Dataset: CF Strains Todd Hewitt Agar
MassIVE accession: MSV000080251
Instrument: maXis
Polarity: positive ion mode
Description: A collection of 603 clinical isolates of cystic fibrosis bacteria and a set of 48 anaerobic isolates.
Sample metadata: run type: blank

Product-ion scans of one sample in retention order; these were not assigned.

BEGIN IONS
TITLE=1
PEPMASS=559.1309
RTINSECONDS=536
134.9986 101
184.8885 104
210.1200 101
223.0616 99
224.0543 88
227.1267 79
260.9532 71
266.9962 99
284.8254 115
287.0099 91
290.0930 117
297.2537 82
299.0632 88
301.0738 77
304.9807 88
311.2898 84
326.7482 79
342.7616 82
348.9800 91
357.0612 90
371.1005 71
372.1046 97
372.1697 80
373.0880 126
432.1211 80
474.1433 119
489.1333 86
489.8634 82
497.4117 73
499.2578 80
556.3434 99
556.5170 75
557.2253 73
557.3597 108
557.4271 91
559.1334 999
END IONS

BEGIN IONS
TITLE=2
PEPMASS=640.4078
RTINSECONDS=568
87.0464 154
87.0713 124
88.0479 138
117.0884 272
158.9636 143
178.1170 138
197.1099 147
200.1174 318
203.1286 117
204.1292 134
229.1430 180
253.1415 159
255.1508 136
258.1604 166
261.1641 120
282.2007 152
284.8093 184
285.8155 117
313.2041 143
332.0917 124
340.3624 117
347.2404 120
350.2586 127
352.7894 117
360.1985 145
360.7874 147
410.8028 115
435.3254 120
446.8484 127
457.2821 170
509.7685 147
585.0056 115
587.0172 140
589.3073 145
638.6036 228
640.4078 999
END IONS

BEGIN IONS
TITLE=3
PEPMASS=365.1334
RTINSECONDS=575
116.0538 966
151.0467 606
175.1459 377
175.9783 639
183.1825 999
184.8911 524
239.1424 868
252.0672 557
337.8364 442
349.3216 737
END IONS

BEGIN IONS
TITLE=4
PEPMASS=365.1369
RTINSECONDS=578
77.0058 999
175.0806 793
184.1748 823
184.8945 632
185.1565 632
200.1979 970
248.2320 500
341.2439 999
341.2843 338
349.3261 441
END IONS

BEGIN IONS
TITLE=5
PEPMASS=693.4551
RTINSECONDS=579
119.0889 42
125.0916 41
133.0999 44
171.1013 38
171.1337 38
184.2216 44
189.1127 44
191.1826 56
193.1530 40
211.0934 87
213.0987 37
227.1958 37
228.1268 41
233.1674 35
252.9711 37
284.8152 35
321.1454 46
401.7278 44
437.2109 150
438.2202 53
451.3861 48
478.8911 37
484.3719 43
505.3470 107
505.8359 36
506.3581 108
553.5107 43
576.8513 41
604.5046 44
635.3534 41
662.4799 44
689.5366 37
690.4952 46
690.9676 44
691.4541 80
693.4553 999
END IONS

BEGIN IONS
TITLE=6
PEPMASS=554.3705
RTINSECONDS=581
133.0863 80
136.0610 77
144.0749 161
161.0838 96
166.1694 96
174.0614 87
176.0656 80
179.1760 75
187.0983 84
203.1394 95
210.1145 101
211.0925 119
261.1398 99
313.3102 81
323.2115 99
335.1968 78
355.0668 74
356.0646 83
357.0706 74
387.0386 75
389.3338 77
420.2248 89
423.1681 80
429.1780 87
429.3080 104
430.1636 83
438.2968 81
467.3034 87
499.3161 75
512.2454 92
551.3470 78
551.6288 146
551.8207 89
552.6321 84
554.3761 999
END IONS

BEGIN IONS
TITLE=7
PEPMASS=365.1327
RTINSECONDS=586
119.0867 999
133.1067 343
149.1326 850
177.0428 626
178.1236 984
189.0965 671
252.1180 462
299.2037 790
324.3559 879
347.1776 567
347.2591 492
END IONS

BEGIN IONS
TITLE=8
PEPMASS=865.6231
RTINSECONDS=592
117.0928 137
118.0844 101
175.1356 139
200.1217 155
214.0806 120
215.1611 101
227.1268 137
242.8397 106
250.9546 127
264.8600 130
284.8117 113
301.1084 101
313.2747 132
330.2831 122
360.2629 120
397.8443 113
416.2768 125
433.4033 106
444.9807 104
467.2085 106
471.3340 99
476.4058 163
497.9042 137
525.1299 148
530.9818 97
565.3687 122
566.5215 134
579.2935 108
591.4765 97
677.0598 146
740.9388 101
778.1696 101
808.4089 118
835.9050 106
863.5963 132
865.6267 999
END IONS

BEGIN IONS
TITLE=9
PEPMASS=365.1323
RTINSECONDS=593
131.0843 764
132.9802 999
173.1073 764
182.0388 514
183.1862 984
184.8906 558
191.1050 823
212.0689 661
219.0619 955
237.0529 823
248.2246 940
277.9250 529
302.2572 691
324.3358 455
END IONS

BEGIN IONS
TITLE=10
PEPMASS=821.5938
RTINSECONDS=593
157.0840 118
167.0745 105
173.1204 80
185.1124 78
211.2418 126
214.1584 138
271.1203 169
291.1461 120
295.1146 70
310.1325 93
336.9265 138
381.3055 72
433.7330 89
437.1927 105
468.1527 93
511.1056 118
515.3569 74
521.3993 87
523.4713 109
552.3727 89
589.3781 76
595.0381 99
636.4088 70
641.4387 76
670.4418 78
681.0255 83
685.4089 80
774.5223 87
799.1238 76
808.8076 89
817.4977 78
818.5325 85
818.6511 107
818.8998 78
819.6419 72
821.5956 999
END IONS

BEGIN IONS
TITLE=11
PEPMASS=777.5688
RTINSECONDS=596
107.9741 137
113.0732 82
115.0838 105
117.0919 79
131.0325 82
132.0996 76
145.0822 96
162.0465 82
175.1326 82
222.1157 92
227.1779 110
230.0243 76
231.1563 73
242.2888 86
244.1614 98
291.2194 188
295.2969 79
305.1582 81
315.2099 98
319.2105 75
329.1643 78
366.0442 84
371.2482 113
372.2354 108
387.1325 87
438.1927 86
503.3354 118
506.6815 73
545.3633 78
546.3691 92
584.3865 102
756.6329 102
769.2841 79
773.3034 84
775.3778 75
777.5698 999
END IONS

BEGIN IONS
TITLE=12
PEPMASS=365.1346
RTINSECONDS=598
58.0542 433
166.1614 355
183.1829 577
184.1701 999
184.8911 466
186.1881 755
193.1362 599
224.0900 511
226.1271 655
262.2521 555
305.2271 611
334.1852 289
349.3142 511
350.4223 433
363.1739 333
END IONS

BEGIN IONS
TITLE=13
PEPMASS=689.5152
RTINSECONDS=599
99.0408 59
101.0990 61
105.0831 66
117.0884 71
136.0956 62
156.0720 62
157.1168 60
175.1355 73
188.9025 70
190.9077 54
195.1222 93
195.1778 54
198.9142 62
213.1856 58
216.9288 64
233.1855 55
237.1087 54
290.1472 57
321.1737 57
335.2292 58
364.0838 60
376.6665 59
379.1746 87
447.2815 55
468.3864 58
485.4209 59
519.2712 59
592.3710 64
648.8630 80
675.4724 65
680.5763 54
685.4379 76
686.4308 143
686.7982 67
687.4435 121
689.5166 999
END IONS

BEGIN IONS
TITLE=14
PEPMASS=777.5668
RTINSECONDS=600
101.0970 116
107.9678 97
115.0768 223
117.0909 227
135.0055 143
157.1019 107
157.1218 217
165.0844 141
166.1231 99
175.1357 111
221.1418 107
233.1801 112
286.1720 137
308.0818 101
309.1225 101
335.1819 120
360.1760 101
388.2907 122
405.3696 111
406.7275 109
413.2726 101
417.2466 109
438.7917 128
448.2827 114
465.4611 109
467.2109 124
467.3201 99
575.3289 112
619.3898 101
636.1248 114
703.5811 107
729.0119 107
737.0259 105
775.5408 101
775.6196 133
777.5705 999
END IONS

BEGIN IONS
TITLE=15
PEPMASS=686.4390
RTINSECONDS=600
80.9467 264
81.0325 176
87.0565 188
109.1027 191
115.0730 291
133.0830 387
135.0610 180
155.0431 226
175.1355 222
177.0639 188
177.1093 482
179.1172 207
201.1071 279
214.1561 260
230.1265 195
234.1913 180
244.1611 260
284.8116 184
300.7910 203
310.2980 210
342.7653 210
355.2581 241
358.7476 203
362.2389 222
385.3700 478
513.5234 203
522.4545 188
619.3848 207
645.2626 180
660.4395 180
667.5392 318
682.5848 218
683.4324 276
684.0139 256
684.4478 314
686.4399 999
END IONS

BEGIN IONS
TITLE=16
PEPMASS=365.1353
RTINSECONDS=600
149.0210 541
149.1302 999
153.9657 680
183.1780 555
187.0736 721
207.0966 486
208.8885 736
267.1846 611
285.2983 749
317.2065 513
322.3076 583
347.1109 319
351.1411 708
363.2119 541
END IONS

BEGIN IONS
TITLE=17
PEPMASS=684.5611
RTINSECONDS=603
87.0472 607
108.0876 704
133.0854 999
166.0795 482
175.1355 535
176.0639 607
177.1032 553
184.0865 642
189.1594 642
190.8995 392
215.1376 482
221.1211 669
231.1620 500
233.1733 401
244.1642 669
271.2618 384
299.0558 401
326.7986 392
343.1261 392
349.2624 615
351.0181 695
371.1603 785
372.2350 482
373.2559 518
383.2033 500
401.0425 410
415.0405 535
484.0553 401
508.1989 491
513.3747 410
516.8262 509
591.3505 446
603.4099 401
667.5444 464
671.4381 401
682.6315 509
END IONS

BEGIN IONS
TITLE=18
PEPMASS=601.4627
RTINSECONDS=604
52.9189 103
86.0965 74
125.0603 83
133.0906 88
142.1708 77
144.0781 70
154.0817 117
179.1199 97
184.2052 99
226.2467 67
239.1808 86
243.8443 69
246.9678 75
266.1523 83
284.9089 70
297.1646 70
303.2681 85
309.1539 81
310.2874 94
324.0337 83
343.7634 92
346.2041 92
417.2141 70
431.0721 74
433.2831 78
433.3783 70
449.2765 69
507.1732 80
510.2041 89
582.4219 89
590.3550 69
598.3857 83
598.6094 77
598.8867 83
599.3879 111
601.4644 999
END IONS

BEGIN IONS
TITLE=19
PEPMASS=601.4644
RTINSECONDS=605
53.9418 39
111.1156 50
137.1366 48
139.0732 58
156.1415 60
158.0151 54
160.1061 43
194.0158 66
210.1084 59
223.1031 45
226.1779 48
263.1575 40
282.2308 46
300.7978 41
310.3084 43
324.9002 69
349.2363 60
371.1660 57
398.2645 45
407.1244 40
409.2812 45
417.3439 43
429.2744 58
433.2168 54
467.2254 46
467.8014 58
519.2422 42
531.4396 44
561.3389 60
573.3896 39
574.3326 40
587.6484 43
598.4782 49
599.4852 40
599.5630 53
601.4654 999
END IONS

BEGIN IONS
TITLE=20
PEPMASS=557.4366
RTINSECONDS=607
100.1120 59
132.0994 59
191.1055 52
206.8878 49
214.0601 53
244.8324 47
252.2346 47
270.9541 49
299.2861 57
301.2117 41
309.2412 51
311.2932 49
320.2373 53
321.2626 49
322.2397 54
327.2047 42
335.9574 54
349.8978 44
355.3067 57
357.3143 66
360.1042 54
361.3237 53
372.8987 50
407.3531 46
457.3307 55
482.1545 75
515.2951 49
515.3807 44
530.6058 51
541.9673 45
554.2681 44
555.4144 74
555.4915 57
555.5699 69
555.8605 75
557.4373 999
END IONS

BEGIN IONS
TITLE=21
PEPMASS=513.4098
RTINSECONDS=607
99.0803 44
107.9657 78
132.0971 44
136.0585 41
149.1301 36
158.9711 47
176.0654 44
177.1141 45
192.1319 40
219.1684 36
221.1417 34
231.1408 35
239.1302 31
243.2114 31
249.1657 33
256.2640 84
257.2668 35
269.2388 31
282.2808 38
283.2632 73
284.8115 32
309.1259 31
329.2179 33
330.1780 39
332.3199 42
343.8149 45
371.1623 41
372.1505 43
429.2826 32
458.3431 31
473.0962 47
475.4470 44
488.1225 32
510.5004 41
511.3362 37
513.4102 999
END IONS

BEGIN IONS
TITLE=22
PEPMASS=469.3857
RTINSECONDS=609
134.0651 64
140.9554 49
172.1154 73
184.8916 53
185.8985 47
188.1850 49
192.9213 57
216.9263 79
224.1054 68
227.2021 62
229.1179 89
242.9517 59
267.1462 49
285.2989 53
299.9579 78
311.0800 56
331.2526 51
343.2115 51
352.3162 46
355.0791 47
361.3587 59
367.0036 46
379.3496 83
380.0197 57
403.4196 57
425.2758 48
425.4084 54
427.2884 57
433.3007 63
437.3654 48
450.4539 56
464.8662 57
466.3589 51
467.1984 51
467.3426 43
469.3871 999
END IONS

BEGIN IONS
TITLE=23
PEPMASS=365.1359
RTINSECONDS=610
79.0692 565
140.9577 999
145.1015 927
150.1348 594
166.9906 521
183.1818 898
184.1787 811
184.8889 680
188.1550 767
189.1242 391
200.1952 709
247.0652 680
263.1292 739
284.2489 898
305.1446 507
END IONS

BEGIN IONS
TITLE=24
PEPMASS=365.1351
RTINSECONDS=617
111.1176 555
133.1088 410
161.1364 359
183.1839 555
184.1658 410
184.8864 444
199.9640 384
209.0865 658
258.2368 461
267.1291 350
305.1193 384
345.2464 324
348.2596 410
349.3188 999
363.3252 384
363.3593 222
END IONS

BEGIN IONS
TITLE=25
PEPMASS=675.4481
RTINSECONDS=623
87.0447 254
88.0556 113
116.0821 139
117.0917 225
141.0263 115
146.1572 113
157.1234 145
175.1349 197
176.1345 164
177.1120 248
206.1399 219
215.1383 145
215.1640 158
221.1395 111
233.1751 186
244.1620 162
291.0223 108
291.2109 127
293.1968 143
311.2942 119
322.2158 127
401.0198 139
406.2517 108
423.7784 113
429.2840 113
437.2701 108
467.2054 131
467.3257 115
468.1942 115
475.0238 108
604.4131 125
672.9606 166
673.0665 119
673.4952 151
673.5950 115
675.4449 999
END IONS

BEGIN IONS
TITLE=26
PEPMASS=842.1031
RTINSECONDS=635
87.0418 744
115.0737 434
117.0912 999
119.1021 372
157.1022 472
173.1134 397
175.1332 639
186.1221 732
195.1587 422
203.1320 422
208.8918 385
215.1470 887
226.9534 372
233.1738 788
244.1625 478
258.1606 379
273.1938 385
296.1894 465
302.2068 379
302.7116 465
306.2220 366
322.2155 385
331.2303 385
335.8817 391
361.2452 372
389.7712 379
418.2876 391
418.7878 583
502.8944 397
511.8455 354
550.9327 372
649.3911 385
661.4407 372
757.5087 360
770.2334 496
840.4473 527
END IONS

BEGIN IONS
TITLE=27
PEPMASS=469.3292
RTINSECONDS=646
86.0743 673
116.0511 480
125.0936 730
133.0836 404
172.1172 490
184.9802 490
223.2038 442
242.9486 816
254.2478 577
269.8130 519
286.0404 452
300.0808 490
302.9908 394
329.1147 519
343.2214 999
349.0428 433
355.0787 433
357.0735 404
371.1690 433
386.1504 394
386.1817 404
403.1620 404
405.1609 442
413.2316 384
414.2506 442
431.3193 442
433.2122 433
466.3659 528
466.4346 433
467.1968 778
467.2373 394
467.3686 384
467.4269 769
467.4914 404
467.5301 461
469.3280 423
END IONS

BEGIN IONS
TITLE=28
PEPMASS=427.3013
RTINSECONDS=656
135.0028 140
140.8980 135
161.0125 88
172.1149 78
181.0803 100
199.1324 62
238.0579 126
259.0124 100
274.0940 69
292.2326 64
306.1154 45
311.2922 275
323.1745 78
331.2039 88
332.3155 83
340.0939 126
344.1275 128
357.1481 102
357.1970 133
359.2023 107
361.1339 114
371.1738 169
383.4007 85
387.2014 128
396.8841 97
425.1398 64
425.2843 78
425.3530 256
427.3018 999
END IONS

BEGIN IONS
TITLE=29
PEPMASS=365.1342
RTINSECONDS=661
80.9500 651
109.1045 999
111.0808 833
166.1662 802
177.0687 454
179.1141 818
252.1898 605
285.0080 333
285.2538 726
326.2768 575
END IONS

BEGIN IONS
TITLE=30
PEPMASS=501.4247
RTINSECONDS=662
107.0482 582
119.0885 481
133.0834 400
151.0684 454
157.0292 472
158.9619 436
171.0785 518
183.0921 536
184.8853 999
185.8867 363
191.0363 563
198.1098 727
220.0488 336
252.8722 391
267.1384 336
300.8040 618
303.6829 509
332.1452 445
339.0719 345
353.2293 409
357.1369 327
371.1647 463
391.2017 436
399.2445 345
430.2006 490
435.2166 363
457.2758 999
458.2867 672
460.2507 454
477.8242 400
498.4484 427
499.1898 381
499.2698 418
499.4431 354
501.4233 445
END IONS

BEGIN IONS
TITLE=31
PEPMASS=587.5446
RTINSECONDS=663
99.0958 63
107.9674 63
119.0905 54
184.9824 61
206.8927 61
214.8336 66
215.1397 82
244.1601 87
256.9089 53
269.8090 54
285.2669 56
313.1873 73
327.1675 58
371.2403 72
385.1773 64
387.2361 65
388.0072 70
388.7202 70
404.1921 70
447.3040 52
485.3051 51
509.9238 58
512.3102 53
516.8377 71
538.5277 60
549.1811 56
552.7367 57
558.0353 59
563.3686 54
584.7151 53
585.1959 52
585.3941 69
587.5453 999
END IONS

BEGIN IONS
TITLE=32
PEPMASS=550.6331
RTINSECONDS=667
111.1166 63
125.0281 91
130.1611 64
130.9675 93
137.1355 60
149.0490 60
158.0865 78
177.0126 103
177.1607 86
178.0854 77
194.9879 93
214.1231 85
226.9490 123
242.2783 65
242.9564 79
262.1097 64
275.9830 95
298.3504 65
299.3591 61
315.1944 74
372.1846 63
373.8970 61
390.4045 71
391.2495 67
402.2572 75
412.9651 61
413.2035 84
426.2481 61
440.2501 92
467.2125 118
482.2724 79
483.3907 79
547.3387 81
547.3935 71
548.2986 91
550.6326 999
END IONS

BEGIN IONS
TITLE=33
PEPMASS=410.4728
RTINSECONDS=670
107.9685 155
136.1773 133
161.0160 160
183.9065 83
214.2504 233
226.2206 103
232.1068 140
242.2873 86
250.1718 108
252.1251 106
293.1459 108
339.2350 106
341.8323 115
345.2405 98
350.2897 118
351.0156 79
371.1636 236
396.4193 130
408.3181 115
410.4695 999
END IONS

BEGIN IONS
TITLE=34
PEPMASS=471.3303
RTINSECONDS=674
132.9888 140
135.0061 207
140.9008 140
149.9811 134
163.0373 114
172.1180 146
184.8912 160
185.8873 105
204.9794 122
218.9184 163
219.0596 137
222.9755 157
228.2096 122
234.0788 154
284.2952 198
284.8116 175
290.9910 119
291.3098 146
311.2302 117
311.2933 146
313.1093 125
336.8910 76
349.1770 87
357.1379 154
357.1942 119
361.1992 154
371.1734 111
411.6577 96
422.4686 149
429.2828 93
450.1781 108
469.2122 143
469.2861 117
469.3292 93
469.3877 242
471.3293 999
END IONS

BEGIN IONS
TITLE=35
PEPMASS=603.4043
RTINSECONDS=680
107.9698 164
129.0577 136
186.9375 114
243.9497 139
244.0926 109
252.8790 126
284.8181 129
310.1682 146
337.0951 117
342.7725 117
343.1296 146
345.9376 149
370.2315 114
371.1616 136
371.2497 112
389.2444 109
397.3246 112
413.3006 144
428.2534 121
445.2822 109
448.3160 149
466.3147 136
487.3229 119
543.4863 126
554.8718 114
555.3402 134
567.1279 141
592.3464 126
599.5239 114
600.5221 131
601.2531 149
601.4687 186
601.5213 260
601.5625 117
601.6431 159
603.4066 999
END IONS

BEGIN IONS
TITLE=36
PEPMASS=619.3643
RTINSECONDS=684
107.9572 134
125.9910 129
137.1339 121
158.1472 125
162.1192 123
183.0652 110
196.8694 118
199.0988 97
226.9583 101
233.1727 123
242.8513 97
256.9570 108
275.0922 144
278.9268 99
286.8071 110
302.8036 125
324.0435 95
338.3365 108
341.2057 97
397.2168 123
481.2589 129
486.3705 144
513.2697 101
553.4498 127
555.4702 105
558.4117 101
559.5142 138
561.3234 138
573.3647 116
615.5104 105
616.5884 224
617.3899 200
617.4189 123
617.4372 121
617.4875 196
619.3628 999
END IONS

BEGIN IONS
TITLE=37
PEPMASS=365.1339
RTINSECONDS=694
80.9552 513
116.0512 943
154.0390 805
183.1832 721
184.1639 846
185.1742 555
226.9479 999
245.9680 666
305.1737 694
307.0867 500
349.3133 763
END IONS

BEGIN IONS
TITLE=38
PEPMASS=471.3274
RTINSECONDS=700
117.0518 103
128.1424 86
140.9880 85
172.1204 92
175.0538 120
175.9440 74
200.9125 85
200.9604 99
202.1825 81
205.0219 121
231.9787 88
242.9447 99
273.1738 85
273.2264 97
284.9758 132
287.1714 74
293.1515 99
315.0608 55
315.1526 57
328.1833 74
329.1168 94
335.0142 72
347.8258 83
351.2004 110
355.9289 63
357.0812 70
389.1644 77
408.2481 64
414.9997 75
415.0928 72
427.2707 81
442.2042 61
468.4704 107
469.3302 114
469.3717 171
471.3286 999
END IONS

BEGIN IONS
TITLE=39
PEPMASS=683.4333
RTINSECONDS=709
133.0830 212
175.1325 189
184.9739 208
186.1248 197
190.9121 193
216.9216 363
231.9381 197
233.9073 204
243.9609 246
251.1830 185
259.8290 204
261.1701 220
281.1782 272
300.9824 231
329.1873 201
330.0462 208
333.1884 185
397.0175 284
411.8085 265
429.0864 189
429.1855 212
438.2854 235
447.3083 193
452.1607 227
464.9096 307
496.1549 201
531.9592 235
544.9888 193
551.3041 231
607.4026 204
619.5233 254
680.4220 204
681.5540 375
681.6010 242
681.7968 246
683.4308 999
END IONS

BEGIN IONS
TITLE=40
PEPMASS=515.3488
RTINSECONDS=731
133.0963 160
137.0120 137
146.9954 93
174.9368 113
176.0659 130
229.0041 130
240.2608 140
242.8499 123
243.9382 137
244.8615 98
244.9361 106
256.2611 206
257.2597 155
273.9443 108
283.2610 130
284.2625 135
309.1268 191
328.1232 96
371.1624 118
377.2151 98
402.3698 103
403.3513 113
404.2821 135
411.2640 150
419.2310 147
449.1758 98
469.3093 96
470.2946 137
471.2780 103
512.3051 137
512.5239 150
513.3027 88
513.3682 157
513.4006 196
513.4694 93
515.3485 999
END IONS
